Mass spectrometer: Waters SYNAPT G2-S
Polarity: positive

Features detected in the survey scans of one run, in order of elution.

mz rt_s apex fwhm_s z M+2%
241.8863 1382 4.7e2 64 - -
206.9012 1382 3.8e2 28 - -
216.9405 1382 3.0e2 95 - -
355.8036 1382 2.8e2 95 - -
347.8190 1382 2.7e2 67 - -
319.8565 1382 2.5e2 61 - -
198.9396 1382 2.3e2 28 - -
171.1519 1382 2.3e2 20 - -
268.8730 1382 1.9e2 48 - -
396.7980 1382 1.9e2 28 - -
242.8883 1382 1.7e2 48 - -
295.8394 1386 3.2e2 36 - -
391.8167 1386 2.7e2 79 - -
389.8102 1386 2.6e2 95 - -
485.7946 1386 2.4e2 21 - -
202.9302 1386 2.4e2 59 - -
330.8433 1386 2.2e2 84 - -
411.7585 1386 2.1e2 33 - -
368.8247 1386 1.9e2 36 - -
225.9142 1386 1.6e2 40 - -
532.7656 1386 1.6e2 49 - -
212.8892 1386 1.2e2 23 - -
262.8598 1390 8.2e2 25 - -
308.8660 1390 4.7e2 84 - -
401.8024 1390 4.1e2 41 - -
269.9058 1390 3.2e2 51 - -
251.8702 1390 3.2e2 156 - -
240.8788 1390 2.8e2 25 - -
496.3377 1390 2.5e2 44 - -
263.8877 1390 2.1e2 51 - -
537.7795 1390 2.1e2 44 - -
219.9356 1394 4.2e2 31 - -
469.7929 1394 3.8e2 25 - -
269.9153 1394 3.6e2 28 - -
340.8357 1394 2.7e2 43 - -
363.8170 1394 2.5e2 61 - -
347.8103 1394 1.8e2 41 - -
294.8292 1394 1.7e2 31 - -
127.0389 1394 1.6e2 40 - -
409.8172 1399 2.4e2 36 - -
275.8922 1399 2.4e2 16 - -
439.7854 1399 2.2e2 52 - -
412.7945 1399 2.0e2 36 - -
462.7689 1399 1.8e2 28 - -
282.9044 1402 5.1e2 140 - -
246.8604 1402 2.8e2 116 - -
332.9475 1402 2.3e2 48 - -
258.8812 1402 2.1e2 64 - -
377.8535 1402 2.0e2 52 - -
367.8209 1402 2.0e2 36 - -
409.7837 1402 2.0e2 61 - -
280.8665 1402 1.9e2 15 - -
290.8553 1405 5.8e2 36 - -
262.9220 1405 2.8e2 56 - -
252.9080 1405 1.9e2 43 - -
475.8082 1405 1.8e2 41 - -
172.8602 1405 1.7e2 23 - -
359.8379 1405 1.7e2 36 - -
426.7910 1405 1.1e2 31 - -
552.7473 1410 4.6e2 28 - -
133.9124 1410 4.1e2 56 - -
275.8858 1410 3.9e2 20 - -
477.7773 1410 2.5e2 131 - -
173.8686 1410 2.1e2 97 - -
357.8427 1414 6.4e2 41 - -
325.8329 1414 3.5e2 48 - -
268.8763 1414 2.6e2 67 - -
164.9309 1414 2.4e2 92 - -
397.8318 1414 2.4e2 107 - -
123.0555 1414 2.4e2 120 - -
418.8788 1414 2.1e2 51 - -
381.8148 1414 1.8e2 43 - -
434.7791 1414 1.7e2 23 - -
295.8706 1418 5.2e2 48 - -
301.8478 1418 4.9e2 31 - -
286.9224 1418 3.7e2 25 - -
289.8600 1418 3.5e2 52 - -
267.8799 1418 3.4e2 25 - -
270.9147 1418 3.3e2 44 - -
284.8772 1418 2.7e2 40 - -
319.8558 1418 2.7e2 20 - -
401.8087 1418 2.7e2 51 - -
312.8449 1418 2.0e2 40 - -
184.8883 1422 7.8e2 31 - -
314.8734 1422 5.6e2 25 - -
292.9015 1422 5.2e2 40 - -
324.8314 1422 3.4e2 59 - -
188.9364 1422 3.0e2 56 - -
280.9096 1422 2.7e2 48 - -
387.8426 1422 2.0e2 31 - -
348.0697 1427 6.6e2 95 - -
389.8154 1427 3.4e2 40 - -
409.8217 1427 2.8e2 15 - -
245.0776 1427 2.7e2 40 - -
470.7897 1427 2.3e2 59 - -
347.8463 1430 3.8e2 48 1 -
226.9001 1430 3.4e2 40 - -
311.8323 1430 2.8e2 51 - -
425.7935 1430 2.7e2 72 - -
222.9072 1430 2.7e2 28 - -
